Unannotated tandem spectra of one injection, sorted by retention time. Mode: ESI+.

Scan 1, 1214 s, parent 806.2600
{237.079, 100}
{238.080, 26}
{239.076, 28}
{311.098, 6}

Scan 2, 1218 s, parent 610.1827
{149.045, 15}
{221.084, 32}
{239.095, 9}
{266.999, 9}
{281.051, 19}
{285.010, 20}
{299.062, 14}
{355.070, 100}
{400.984, 15}
{415.037, 11}
{418.995, 4}

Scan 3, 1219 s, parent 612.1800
{147.066, 5}
{149.045, 22}
{151.042, 4}
{221.084, 36}
{222.085, 11}
{223.081, 17}
{239.095, 12}
{241.093, 5}
{266.999, 9}
{268.995, 6}
{281.051, 17}
{282.051, 7}
{283.048, 12}
{285.010, 18}
{286.010, 8}
{287.007, 14}
{299.062, 12}
{301.058, 10}
{355.070, 57}
{356.070, 36}
{357.067, 100}
{401.983, 6}
{402.982, 17}
{417.034, 13}
{420.992, 5}
{491.052, 4}

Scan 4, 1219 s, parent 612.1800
{221.086, 5}
{283.150, 4}
{355.105, 58}
{356.125, 40}
{357.101, 100}
{373.116, 6}
{579.126, 6}

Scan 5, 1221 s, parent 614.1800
{147.065, 5}
{149.045, 17}
{151.042, 10}
{221.084, 24}
{222.085, 12}
{223.081, 25}
{239.093, 7}
{241.091, 7}
{267.998, 4}
{268.996, 11}
{281.050, 6}
{282.054, 4}
{283.049, 15}
{284.048, 6}
{285.009, 8}
{285.045, 7}
{286.011, 6}
{287.007, 22}
{288.007, 6}
{289.004, 7}
{299.062, 6}
{300.062, 5}
{301.060, 13}
{355.069, 18}
{356.070, 24}
{357.067, 100}
{358.068, 43}
{359.065, 53}
{402.982, 9}
{404.980, 14}
{417.036, 7}
{419.035, 9}
{420.996, 5}
{422.990, 5}

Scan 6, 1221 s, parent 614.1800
{222.847, 6}
{283.129, 7}
{355.181, 23}
{356.091, 30}
{357.068, 100}
{358.091, 48}
{359.081, 70}
{373.157, 5}
{581.203, 12}

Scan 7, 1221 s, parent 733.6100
{184.073, 100}
{185.077, 27}
{186.078, 11}

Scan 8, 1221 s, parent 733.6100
{183.996, 100}
{184.989, 29}
{185.999, 12}
{715.529, 17}

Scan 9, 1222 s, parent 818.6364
{184.126, 17}
{759.553, 32}
{760.616, 100}

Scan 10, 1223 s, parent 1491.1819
{731.491, 56}
{760.471, 97}
{774.510, 10}
{943.511, 100}

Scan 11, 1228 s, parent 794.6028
{183.987, 100}
{504.304, 7}
{652.523, 17}
{653.498, 38}
{665.979, 4}
{734.556, 6}

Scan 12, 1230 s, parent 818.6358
{184.017, 26}
{504.261, 5}
{552.325, 4}
{677.273, 4}
{759.413, 20}
{760.466, 100}

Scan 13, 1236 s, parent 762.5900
{184.029, 100}
{185.005, 30}
{186.016, 12}
{378.306, 6}

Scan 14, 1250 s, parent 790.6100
{184.073, 100}
{185.077, 40}
{186.078, 41}
{187.081, 8}

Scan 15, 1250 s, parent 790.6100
{184.023, 100}
{185.026, 39}
{186.013, 35}
{187.018, 8}

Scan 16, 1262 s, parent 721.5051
{184.052, 100}
{283.209, 5}
{493.392, 8}
{579.558, 8}
{580.595, 12}
{597.456, 38}
{661.390, 8}
{663.426, 14}
{674.355, 11}
{678.417, 5}
{702.319, 6}
{703.494, 23}
{704.680, 12}

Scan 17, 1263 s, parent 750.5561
{146.982, 58}
{184.073, 100}
{185.077, 21}
{186.078, 6}
{361.274, 8}
{387.290, 9}
{603.535, 6}
{604.540, 16}
{625.514, 6}
{626.520, 23}

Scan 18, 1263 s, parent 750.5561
{184.003, 27}
{185.138, 6}
{361.261, 4}
{364.202, 13}
{387.210, 5}
{390.287, 22}
{392.316, 10}
{604.574, 4}
{625.467, 88}
{626.494, 100}
{663.468, 10}
{706.488, 5}
{707.406, 8}
{732.553, 7}

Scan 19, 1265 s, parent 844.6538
{183.961, 16}
{661.410, 12}
{784.668, 12}
{785.483, 100}
{786.492, 18}
{826.636, 8}

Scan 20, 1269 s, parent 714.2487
{207.051, 6}
{237.018, 100}
{311.038, 13}
{355.066, 8}
{371.038, 11}
{384.990, 6}
{444.980, 6}
{459.036, 4}

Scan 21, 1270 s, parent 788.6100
{183.982, 100}
{184.967, 23}
{185.968, 6}
{504.276, 5}

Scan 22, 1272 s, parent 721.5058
{184.073, 100}
{185.077, 26}
{186.078, 15}

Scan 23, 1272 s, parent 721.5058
{184.026, 100}
{185.060, 27}
{186.132, 13}
{479.193, 7}
{480.376, 5}
{597.539, 7}

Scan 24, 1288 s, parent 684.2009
{147.066, 9}
{149.045, 32}
{207.032, 9}
{221.085, 46}
{223.064, 7}
{225.043, 29}
{239.095, 14}
{266.999, 10}
{281.051, 20}
{285.010, 21}
{299.062, 13}
{341.018, 100}
{355.070, 62}
{359.029, 73}
{400.985, 18}
{418.995, 5}
{429.089, 33}
{475.004, 7}

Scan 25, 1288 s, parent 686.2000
{147.065, 16}
{149.045, 56}
{151.042, 10}
{207.032, 13}
{221.084, 69}
{222.085, 19}
{223.080, 24}
{225.043, 46}
{226.043, 13}
{227.039, 13}
{239.095, 21}
{266.998, 10}
{281.051, 24}
{282.051, 10}
{283.048, 13}
{285.010, 23}
{286.010, 10}
{287.007, 12}
{299.061, 14}
{301.059, 9}
{341.017, 100}
{342.018, 54}
{343.015, 97}
{355.070, 66}
{356.071, 40}
{357.067, 69}
{359.028, 74}
{360.029, 46}
{361.026, 72}
{400.984, 12}
{401.985, 10}
{402.982, 19}
{429.088, 28}
{430.090, 26}
{431.086, 57}
{477.001, 12}

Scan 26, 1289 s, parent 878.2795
{237.044, 24}
{607.082, 9}
{828.239, 14}
{829.123, 100}

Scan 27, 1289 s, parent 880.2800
{163.060, 4}
{237.079, 100}
{238.080, 25}
{239.076, 20}
{311.098, 5}

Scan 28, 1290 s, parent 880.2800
{237.059, 16}
{238.083, 5}
{609.182, 5}
{830.320, 14}
{831.205, 100}

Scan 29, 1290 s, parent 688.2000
{147.066, 10}
{149.045, 48}
{151.041, 21}
{221.084, 41}
{222.084, 20}
{223.080, 33}
{225.043, 29}
{226.044, 14}
{227.040, 19}
{239.095, 10}
{241.091, 11}
{281.051, 12}
{282.052, 9}
{283.048, 17}
{285.010, 11}
{287.007, 16}
{301.059, 13}
{341.017, 32}
{342.018, 35}
{343.015, 100}
{344.016, 35}
{345.014, 43}
{355.070, 17}
{356.070, 23}
{357.067, 57}
{358.067, 23}
{359.058, 28}
{360.029, 30}
{361.026, 80}
{362.026, 32}
{363.024, 31}
{402.983, 14}
{404.980, 11}
{431.087, 25}
{432.087, 11}
{433.085, 23}

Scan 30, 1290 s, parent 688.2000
{341.111, 5}
{342.006, 5}
{342.999, 15}
{343.994, 5}
{344.969, 9}
{355.055, 6}
{356.034, 6}
{357.048, 22}
{358.066, 8}
{359.043, 10}
{429.035, 16}
{430.108, 27}
{431.066, 100}
{432.070, 60}
{433.042, 81}

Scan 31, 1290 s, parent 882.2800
{163.060, 6}
{223.064, 5}
{237.079, 100}
{238.080, 42}
{239.076, 54}
{240.077, 11}
{241.071, 4}
{311.098, 4}
{313.095, 5}

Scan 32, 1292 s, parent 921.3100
{357.285, 6}
{490.281, 26}
{555.346, 5}
{835.618, 100}
{836.584, 31}
{859.396, 4}
{860.597, 17}
{861.514, 35}
{862.230, 8}
{863.221, 6}
{890.474, 10}
{894.500, 9}
{903.610, 18}
{909.796, 5}

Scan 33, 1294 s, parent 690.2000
{149.045, 49}
{151.041, 38}
{221.084, 31}
{222.086, 20}
{223.081, 59}
{224.080, 17}
{225.044, 18}
{226.042, 15}
{227.040, 40}
{239.095, 14}
{241.091, 13}
{283.048, 14}
{284.051, 18}
{287.007, 13}
{288.005, 15}
{342.020, 16}
{343.015, 92}
{344.016, 74}
{345.013, 100}
{346.014, 29}
{347.013, 19}
{357.068, 59}
{358.069, 54}
{359.066, 63}
{360.035, 20}
{360.062, 22}
{361.027, 79}
{362.026, 53}
{363.023, 81}
{364.025, 21}
{404.980, 28}
{431.085, 25}
{432.084, 27}
{433.085, 56}
{434.084, 25}
{435.083, 24}

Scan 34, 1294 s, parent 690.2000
{342.897, 11}
{343.903, 12}
{344.940, 12}
{345.978, 5}
{355.101, 4}
{355.963, 5}
{357.083, 13}
{357.986, 13}
{358.984, 20}
{360.062, 5}
{361.061, 7}
{429.999, 8}
{430.978, 37}
{432.022, 42}
{433.006, 100}
{434.007, 49}
{434.972, 52}
{449.019, 5}

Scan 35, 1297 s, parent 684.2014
{147.066, 9}
{149.045, 31}
{207.032, 9}
{221.084, 47}
{223.064, 6}
{225.043, 28}
{239.095, 16}
{266.999, 9}
{281.051, 18}
{285.010, 18}
{299.062, 15}
{341.018, 100}
{355.070, 74}
{359.029, 77}
{400.985, 16}
{418.994, 4}
{429.089, 43}
{475.004, 9}

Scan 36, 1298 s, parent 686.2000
{147.066, 14}
{149.045, 57}
{151.042, 9}
{207.032, 15}
{221.084, 69}
{222.085, 21}
{223.080, 23}
{225.043, 45}
{226.044, 8}
{227.040, 15}
{239.095, 20}
{266.999, 8}
{281.052, 24}
{282.051, 7}
{283.049, 16}
{285.009, 18}
{287.008, 12}
{299.062, 19}
{300.063, 7}
{301.059, 7}
{341.017, 95}
{342.018, 50}
{343.016, 100}
{355.070, 62}
{356.071, 34}
{357.067, 75}
{359.029, 70}
{360.029, 36}
{361.026, 77}
{400.983, 11}
{401.986, 8}
{402.981, 22}
{429.090, 26}
{430.092, 14}
{431.087, 48}
{477.000, 13}

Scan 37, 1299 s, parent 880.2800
{163.060, 4}
{237.079, 100}
{238.080, 24}
{239.076, 23}
{311.097, 5}

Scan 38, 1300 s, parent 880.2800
{237.058, 13}
{238.159, 5}
{239.051, 6}
{609.175, 5}
{830.366, 15}
{831.179, 100}

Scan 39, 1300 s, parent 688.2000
{147.066, 8}
{149.045, 29}
{151.042, 17}
{221.084, 44}
{222.085, 13}
{223.081, 31}
{225.043, 26}
{226.044, 14}
{227.039, 15}
{239.095, 11}
{241.090, 9}
{268.996, 8}
{281.052, 14}
{283.048, 12}
{287.008, 7}
{301.056, 10}
{341.017, 23}
{342.016, 24}
{343.015, 100}
{344.015, 35}
{345.011, 35}
{355.070, 25}
{356.069, 22}
{357.067, 47}
{358.069, 19}
{359.034, 21}
{359.060, 22}
{360.030, 17}
{361.026, 68}
{362.026, 25}
{363.024, 26}
{402.982, 14}
{430.082, 8}
{431.088, 23}
{432.089, 9}
{433.086, 21}

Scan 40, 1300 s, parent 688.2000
{341.193, 5}
{342.048, 7}
{343.088, 17}
{344.101, 8}
{345.085, 4}
{355.140, 8}
{356.154, 6}
{357.145, 25}
{358.207, 9}
{359.053, 6}
{429.121, 15}
{430.129, 23}
{431.068, 100}
{432.085, 49}
{433.069, 91}
{448.068, 5}

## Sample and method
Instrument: LTQ Velos ETD
Study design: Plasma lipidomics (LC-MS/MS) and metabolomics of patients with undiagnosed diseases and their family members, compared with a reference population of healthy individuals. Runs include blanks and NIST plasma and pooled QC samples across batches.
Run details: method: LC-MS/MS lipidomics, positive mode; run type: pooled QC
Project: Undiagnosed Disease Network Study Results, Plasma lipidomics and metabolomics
